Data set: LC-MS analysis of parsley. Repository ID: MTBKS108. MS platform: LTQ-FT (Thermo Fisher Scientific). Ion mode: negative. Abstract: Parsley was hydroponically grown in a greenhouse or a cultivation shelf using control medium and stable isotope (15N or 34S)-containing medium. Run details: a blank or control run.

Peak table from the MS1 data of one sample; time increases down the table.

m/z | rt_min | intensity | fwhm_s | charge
221.842 | 66.02 | 9.7e2 | 62 | -
506.106 | 66.02 | 7.7e2 | 37 | -
347.226 | 66.02 | 7.5e2 | 56 | -
552.729 | 66.07 | 2.1e3 | 34 | -
219.845 | 66.07 | 1.0e3 | 40 | -
353.215 | 66.11 | 7.6e2 | 28 | -
417.213 | 66.16 | 8.0e2 | 26 | -
614.155 | 66.21 | 2.5e3 | 26 | -
391.288 | 66.21 | 1.6e3 | 156 | -
417.231 | 66.21 | 1.5e3 | 206 | -
1105.465 | 66.26 | 1.8e3 | 34 | -
614.171 | 66.26 | 1.5e3 | 20 | -
1348.942 | 66.26 | 1.3e3 | 11 | -
921.227 | 66.26 | 1.2e3 | 34 | -
371.226 | 66.26 | 8.4e2 | 34 | -
690.917 | 66.30 | 2.4e3 | 17 | -
552.736 | 66.30 | 1.9e3 | 31 | -
789.615 | 66.30 | 1.6e3 | 23 | -
921.206 | 66.30 | 1.2e3 | 54 | -
957.139 | 66.30 | 8.1e2 | 22 | -
425.184 | 66.30 | 7.3e2 | 20 | -
437.257 | 66.35 | 7.0e2 | 65 | -
614.162 | 66.40 | 2.6e3 | 23 | -
690.929 | 66.40 | 2.5e3 | 39 | -
789.632 | 66.40 | 1.9e3 | 31 | -
502.495 | 66.40 | 1.3e3 | 42 | -
425.189 | 66.40 | 9.8e2 | 20 | -
614.133 | 66.44 | 2.2e3 | 25 | -
963.545 | 66.44 | 8.2e2 | 87 | -
449.382 | 66.44 | 8.0e2 | 91 | -
552.720 | 66.49 | 1.8e3 | 11 | -
519.590 | 66.49 | 1.5e3 | 1152 | -
518.093 | 66.49 | 1.4e3 | 82 | -
368.486 | 66.49 | 1.1e3 | 36 | -
280.979 | 66.49 | 9.5e2 | 20 | -
345.459 | 66.54 | 1.2e3 | 59 | -
745.547 | 66.54 | 9.1e2 | 68 | -
519.965 | 66.58 | 8.8e2 | 119 | -
842.119 | 66.63 | 8.3e2 | 71 | -
359.262 | 66.63 | 7.6e2 | 102 | -
